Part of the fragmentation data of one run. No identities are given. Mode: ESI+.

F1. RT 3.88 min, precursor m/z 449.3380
picco 59.063 int. 1000
picco 114.090 int. 29
picco 116.968 int. 52
picco 195.037 int. 200
picco 244.836 int. 43
picco 255.003 int. 22
picco 331.098 int. 37
picco 369.300 int. 39
picco 388.989 int. 107
picco 389.246 int. 94
picco 414.215 int. 28
picco 431.011 int. 85
picco 431.371 int. 170
picco 432.073 int. 42

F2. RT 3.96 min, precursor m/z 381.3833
picco 83.089 int. 30
picco 172.942 int. 100
picco 173.104 int. 21
picco 200.971 int. 46
picco 214.960 int. 36
picco 214.995 int. 24
picco 240.909 int. 38
picco 240.984 int. 21
picco 260.951 int. 26
picco 301.071 int. 28
picco 319.307 int. 44
picco 336.319 int. 45
picco 336.336 int. 30
picco 381.384 int. 1000

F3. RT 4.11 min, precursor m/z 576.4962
picco 137.133 int. 22
picco 279.232 int. 456
picco 429.372 int. 27
picco 447.347 int. 39
picco 479.077 int. 62
picco 496.419 int. 21
picco 523.453 int. 41
picco 531.269 int. 29
picco 541.458 int. 130
picco 559.470 int. 1000
picco 576.494 int. 775

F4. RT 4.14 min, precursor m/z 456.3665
picco 279.231 int. 212
picco 281.251 int. 96
picco 297.240 int. 146
picco 315.311 int. 171
picco 333.317 int. 344
picco 351.322 int. 355
picco 361.310 int. 162
picco 379.318 int. 99
picco 403.357 int. 113
picco 414.265 int. 117
picco 415.273 int. 313
picco 439.340 int. 1000
picco 439.381 int. 218
picco 456.365 int. 592

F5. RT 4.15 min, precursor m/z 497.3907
picco 59.062 int. 409
picco 256.967 int. 319
picco 283.179 int. 447
picco 415.255 int. 542
picco 437.183 int. 139
picco 437.304 int. 139
picco 462.403 int. 1000

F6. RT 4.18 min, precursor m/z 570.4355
picco 133.062 int. 71
picco 177.090 int. 535
picco 371.203 int. 193
picco 489.465 int. 90
picco 517.451 int. 63
picco 517.468 int. 87
picco 535.477 int. 77
picco 553.454 int. 84
picco 553.479 int. 67
picco 570.435 int. 1000

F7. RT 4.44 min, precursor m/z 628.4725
picco 119.087 int. 27
picco 133.068 int. 30
picco 177.091 int. 222
picco 267.000 int. 23
picco 281.059 int. 17
picco 341.023 int. 14
picco 355.070 int. 102
picco 371.103 int. 73
picco 415.237 int. 36
picco 429.087 int. 27
picco 485.348 int. 35
picco 569.361 int. 36
picco 611.427 int. 178
picco 628.476 int. 1000

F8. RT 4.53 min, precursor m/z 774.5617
picco 184.073 int. 208
picco 756.548 int. 520
picco 774.559 int. 1000

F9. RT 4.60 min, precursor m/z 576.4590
picco 163.073 int. 53
picco 279.233 int. 45
picco 463.055 int. 64
picco 474.259 int. 29
picco 479.076 int. 121
picco 516.253 int. 45
picco 516.308 int. 45
picco 520.100 int. 45
picco 523.452 int. 75
picco 541.446 int. 31
picco 541.468 int. 59
picco 559.356 int. 79
picco 559.473 int. 360
picco 576.458 int. 1000

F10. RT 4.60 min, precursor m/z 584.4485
picco 133.062 int. 40
picco 133.072 int. 38
picco 177.091 int. 690
picco 195.040 int. 70
picco 360.321 int. 43
picco 371.054 int. 43
picco 371.201 int. 151
picco 372.054 int. 68
picco 376.291 int. 25
picco 441.318 int. 56
picco 524.274 int. 78
picco 567.402 int. 43
picco 567.427 int. 28
picco 584.451 int. 1000

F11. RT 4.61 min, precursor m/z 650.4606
picco 149.024 int. 22
picco 184.068 int. 393
picco 202.070 int. 115
picco 205.091 int. 26
picco 220.083 int. 288
picco 312.323 int. 136
picco 312.347 int. 34
picco 313.138 int. 81
picco 313.328 int. 71
picco 338.342 int. 46
picco 605.298 int. 22
picco 605.339 int. 37
picco 648.367 int. 30
picco 650.466 int. 1000

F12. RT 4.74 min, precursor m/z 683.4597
picco 59.064 int. 46
picco 195.037 int. 39
picco 224.059 int. 16
picco 335.176 int. 16
picco 345.347 int. 15
picco 510.184 int. 48
picco 511.167 int. 18
picco 567.252 int. 28
picco 622.318 int. 106
picco 623.312 int. 228
picco 623.337 int. 47
picco 643.282 int. 14
picco 643.292 int. 34
picco 683.457 int. 1000

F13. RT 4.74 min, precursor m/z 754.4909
picco 59.063 int. 107
picco 134.075 int. 38
picco 338.341 int. 162
picco 417.158 int. 1000
picco 479.201 int. 47
picco 621.303 int. 253
picco 671.183 int. 28
picco 694.346 int. 43
picco 696.526 int. 57
picco 698.171 int. 185
picco 737.249 int. 244
picco 754.483 int. 166

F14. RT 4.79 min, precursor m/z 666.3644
picco 433.153 int. 23
picco 453.120 int. 24
picco 509.184 int. 104
picco 565.247 int. 77
picco 621.309 int. 986
picco 666.367 int. 1000

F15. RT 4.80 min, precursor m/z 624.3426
picco 223.052 int. 96
picco 224.057 int. 95
picco 225.057 int. 97
picco 280.118 int. 119
picco 281.114 int. 111
picco 336.178 int. 138
picco 337.181 int. 136
picco 455.129 int. 259
picco 456.125 int. 244
picco 510.189 int. 248
picco 511.192 int. 760
picco 512.194 int. 1000
picco 567.254 int. 246
picco 568.256 int. 898

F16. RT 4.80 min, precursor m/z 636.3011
picco 215.155 int. 76
picco 219.181 int. 127
picco 509.186 int. 388
picco 552.986 int. 40
picco 565.246 int. 136
picco 621.308 int. 1000

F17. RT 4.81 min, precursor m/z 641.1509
picco 280.118 int. 22
picco 336.180 int. 21
picco 337.182 int. 21
picco 455.128 int. 44
picco 456.133 int. 25
picco 510.187 int. 53
picco 511.190 int. 158
picco 512.190 int. 155
picco 567.254 int. 92
picco 568.257 int. 141
picco 623.316 int. 338
picco 624.319 int. 1000

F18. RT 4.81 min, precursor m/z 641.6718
picco 455.129 int. 32
picco 456.130 int. 28
picco 510.189 int. 24
picco 511.190 int. 108
picco 512.193 int. 158
picco 567.252 int. 47
picco 568.256 int. 146
picco 623.315 int. 29
picco 624.319 int. 1000

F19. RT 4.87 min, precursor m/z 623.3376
picco 223.051 int. 129
picco 224.054 int. 100
picco 272.208 int. 80
picco 279.114 int. 96
picco 280.117 int. 111
picco 336.180 int. 115
picco 337.182 int. 94
picco 454.125 int. 176
picco 455.128 int. 221
picco 509.184 int. 73
picco 510.187 int. 511
picco 511.190 int. 1000
picco 566.249 int. 194
picco 567.252 int. 836

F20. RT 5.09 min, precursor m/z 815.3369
picco 116.968 int. 26
picco 163.112 int. 27
picco 195.036 int. 723
picco 219.174 int. 118
picco 580.349 int. 35
picco 630.326 int. 32
picco 658.374 int. 62
picco 686.374 int. 113
picco 798.515 int. 39
picco 815.338 int. 1000

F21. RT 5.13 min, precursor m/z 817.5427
picco 163.111 int. 54
picco 179.106 int. 114
picco 219.174 int. 289
picco 308.123 int. 25
picco 364.188 int. 70
picco 470.228 int. 140
picco 526.291 int. 125
picco 576.270 int. 28
picco 582.351 int. 78
picco 632.334 int. 118
picco 688.392 int. 442
picco 744.456 int. 225
picco 800.518 int. 232
picco 817.544 int. 1000

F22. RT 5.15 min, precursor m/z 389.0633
picco 116.968 int. 232
picco 134.978 int. 28
picco 152.988 int. 23
picco 195.036 int. 1000
picco 371.053 int. 192
picco 389.064 int. 69

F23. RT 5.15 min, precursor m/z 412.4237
picco 59.063 int. 994
picco 87.041 int. 57
picco 167.031 int. 53
picco 217.017 int. 60
picco 232.982 int. 257
picco 250.991 int. 64
picco 311.012 int. 143
picco 354.385 int. 38
picco 382.258 int. 80
picco 395.250 int. 81
picco 395.274 int. 40
picco 395.385 int. 81
picco 412.421 int. 1000

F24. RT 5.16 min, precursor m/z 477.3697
picco 59.064 int. 590
picco 223.049 int. 37
picco 271.209 int. 302
picco 279.114 int. 397
picco 305.033 int. 43
picco 335.175 int. 90
picco 361.099 int. 412
picco 417.154 int. 1000
picco 460.286 int. 158

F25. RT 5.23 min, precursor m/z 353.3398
picco 69.072 int. 183
picco 69.079 int. 52
picco 116.967 int. 221
picco 146.869 int. 114
picco 148.888 int. 134
picco 148.897 int. 77
picco 232.977 int. 240
picco 250.996 int. 349
picco 293.000 int. 1000
picco 311.023 int. 111

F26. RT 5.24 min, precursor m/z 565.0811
picco 116.969 int. 35
picco 195.035 int. 267
picco 268.947 int. 58
picco 310.998 int. 48
picco 329.009 int. 166
picco 353.043 int. 37
picco 371.053 int. 1000

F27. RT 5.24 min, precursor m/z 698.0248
picco 86.098 int. 23
picco 146.980 int. 48
picco 474.468 int. 58
picco 514.459 int. 749
picco 515.460 int. 45
picco 638.452 int. 1000
picco 639.463 int. 47
picco 698.023 int. 68

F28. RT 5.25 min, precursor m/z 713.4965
picco 86.103 int. 5
picco 162.955 int. 30
picco 184.072 int. 40
picco 530.433 int. 39
picco 652.320 int. 12
picco 654.424 int. 192
picco 654.459 int. 9
picco 713.498 int. 1000

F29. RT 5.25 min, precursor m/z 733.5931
picco 184.074 int. 272
picco 675.543 int. 1000
picco 733.594 int. 129

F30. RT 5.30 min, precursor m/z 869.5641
picco 184.073 int. 198
picco 675.542 int. 1000
picco 697.522 int. 20
picco 869.568 int. 194

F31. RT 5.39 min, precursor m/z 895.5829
picco 184.074 int. 153
picco 701.557 int. 1000
picco 895.584 int. 169

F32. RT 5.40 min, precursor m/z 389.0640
picco 116.968 int. 260
picco 134.979 int. 39
picco 195.036 int. 1000
picco 371.054 int. 195
picco 389.063 int. 66

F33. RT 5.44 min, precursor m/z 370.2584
picco 118.923 int. 26
picco 136.930 int. 30
picco 162.947 int. 183
picco 180.957 int. 80
picco 184.068 int. 16
picco 222.022 int. 48
picco 262.253 int. 108
picco 264.265 int. 21
picco 294.215 int. 38
picco 335.284 int. 27
picco 335.325 int. 20
picco 353.337 int. 61
picco 361.252 int. 232
picco 370.257 int. 1000

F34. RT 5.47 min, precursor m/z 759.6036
picco 184.074 int. 227
picco 701.554 int. 1000

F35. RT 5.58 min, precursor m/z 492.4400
picco 149.024 int. 34
picco 165.093 int. 114
picco 205.123 int. 45
picco 219.142 int. 31
picco 307.109 int. 36
picco 363.159 int. 165
picco 363.181 int. 99
picco 419.236 int. 269
picco 429.373 int. 1000
picco 447.340 int. 236
picco 474.394 int. 75
picco 475.294 int. 304
picco 475.314 int. 105
picco 492.435 int. 916

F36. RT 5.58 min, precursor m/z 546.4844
picco 83.088 int. 29
picco 100.112 int. 520
picco 195.045 int. 45
picco 529.375 int. 74
picco 546.485 int. 1000

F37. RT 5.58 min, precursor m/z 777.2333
picco 184.074 int. 306
picco 185.075 int. 120
picco 281.051 int. 125
picco 342.015 int. 141
picco 355.068 int. 275
picco 356.072 int. 210
picco 371.106 int. 198
picco 372.100 int. 161
picco 429.083 int. 167
picco 445.113 int. 107
picco 446.120 int. 173
picco 503.106 int. 187
picco 504.100 int. 117
picco 777.232 int. 1000

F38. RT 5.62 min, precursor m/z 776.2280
picco 184.074 int. 752
picco 185.076 int. 80
picco 281.054 int. 120
picco 297.083 int. 73
picco 341.015 int. 112
picco 355.068 int. 245
picco 371.101 int. 326
picco 429.085 int. 208
picco 445.128 int. 215
picco 503.105 int. 134
picco 593.450 int. 72
picco 717.454 int. 105
picco 741.199 int. 145
picco 776.232 int. 1000

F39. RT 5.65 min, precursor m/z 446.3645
picco 135.087 int. 23
picco 165.092 int. 1000
picco 308.296 int. 46
picco 428.366 int. 82
picco 429.377 int. 433
picco 446.371 int. 242

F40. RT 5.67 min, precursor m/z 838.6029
picco 184.074 int. 136
picco 578.519 int. 23
picco 779.537 int. 23
picco 780.550 int. 1000
picco 838.611 int. 274

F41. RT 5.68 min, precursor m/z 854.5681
picco 184.075 int. 50
picco 577.518 int. 1000
picco 837.545 int. 150
picco 854.570 int. 527

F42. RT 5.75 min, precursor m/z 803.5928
picco 219.175 int. 1000
picco 220.178 int. 784
picco 221.181 int. 184
picco 730.467 int. 33
picco 786.532 int. 293

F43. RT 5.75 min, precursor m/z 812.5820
picco 184.073 int. 161
picco 754.534 int. 1000
picco 812.594 int. 404

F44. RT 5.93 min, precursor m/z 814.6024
picco 184.073 int. 144
picco 756.549 int. 1000
picco 780.556 int. 33
picco 781.553 int. 29
picco 814.597 int. 191

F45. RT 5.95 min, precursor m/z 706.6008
picco 184.073 int. 1000
picco 185.076 int. 424
picco 186.078 int. 349
picco 187.080 int. 45
picco 688.569 int. 46

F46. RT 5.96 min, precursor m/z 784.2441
picco 125.000 int. 38
picco 184.073 int. 1000
picco 185.076 int. 366
picco 186.077 int. 317
picco 187.081 int. 52
picco 542.484 int. 27
picco 780.540 int. 31
picco 781.041 int. 22
picco 782.169 int. 26
picco 782.547 int. 24

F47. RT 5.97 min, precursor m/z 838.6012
picco 184.073 int. 115
picco 780.550 int. 1000
picco 838.602 int. 143

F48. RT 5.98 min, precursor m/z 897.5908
picco 184.073 int. 177
picco 703.570 int. 1000
picco 897.602 int. 177

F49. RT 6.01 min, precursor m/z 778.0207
picco 184.073 int. 548
picco 185.076 int. 56
picco 756.551 int. 1000
picco 757.553 int. 822
picco 758.556 int. 336

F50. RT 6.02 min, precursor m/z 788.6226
picco 184.073 int. 264
picco 647.500 int. 93
picco 730.536 int. 46
picco 770.609 int. 11
picco 780.551 int. 134
picco 788.620 int. 1000

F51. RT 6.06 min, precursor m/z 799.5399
picco 184.074 int. 138
picco 185.075 int. 19
picco 478.331 int. 22
picco 502.332 int. 20
picco 520.332 int. 19
picco 524.314 int. 46
picco 525.308 int. 24
picco 597.490 int. 31
picco 599.483 int. 21
picco 740.489 int. 30
picco 780.554 int. 45
picco 782.561 int. 277
picco 783.587 int. 34
picco 799.543 int. 1000

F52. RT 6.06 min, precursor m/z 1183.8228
picco 184.072 int. 201
picco 756.549 int. 147
picco 780.545 int. 969
picco 781.557 int. 399
picco 782.561 int. 530
picco 783.570 int. 228
picco 802.548 int. 186
picco 803.540 int. 206
picco 804.547 int. 574
picco 805.554 int. 282
picco 806.570 int. 479
picco 807.563 int. 312
picco 829.537 int. 137
picco 1183.828 int. 1000

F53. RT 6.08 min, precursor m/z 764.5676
picco 184.073 int. 274
picco 337.271 int. 45
picco 623.499 int. 341
picco 623.531 int. 34
picco 706.535 int. 1000

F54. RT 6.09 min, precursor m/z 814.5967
picco 184.073 int. 136
picco 756.550 int. 1000
picco 814.600 int. 327

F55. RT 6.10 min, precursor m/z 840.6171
picco 184.073 int. 101
picco 782.564 int. 1000
picco 840.615 int. 220

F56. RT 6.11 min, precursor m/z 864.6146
picco 184.073 int. 110
picco 806.566 int. 1000
picco 864.617 int. 211

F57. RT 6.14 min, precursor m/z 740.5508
picco 184.073 int. 132
picco 599.498 int. 271
picco 729.589 int. 11
picco 740.551 int. 1000

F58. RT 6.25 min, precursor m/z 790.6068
picco 184.074 int. 398
picco 369.351 int. 74
picco 404.386 int. 40
picco 649.514 int. 27
picco 732.550 int. 1000
picco 756.548 int. 193
picco 757.555 int. 148
picco 783.569 int. 22

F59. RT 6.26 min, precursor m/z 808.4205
picco 125.000 int. 41
picco 184.073 int. 1000
picco 185.076 int. 382
picco 186.077 int. 129
picco 805.974 int. 69
picco 806.564 int. 27

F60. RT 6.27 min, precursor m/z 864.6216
picco 184.073 int. 101
picco 806.563 int. 1000
picco 864.616 int. 124

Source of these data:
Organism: Homo sapiens
Material: serum
Method: positive mode
Time: baseline
Clinical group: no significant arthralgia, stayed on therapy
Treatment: before aromatase inhibitor therapy
Title: Metabolomics Workbench ST000695 - GNPS - Pilot metabolomics study of aromatase inhibitor associated arthralgias
Accession: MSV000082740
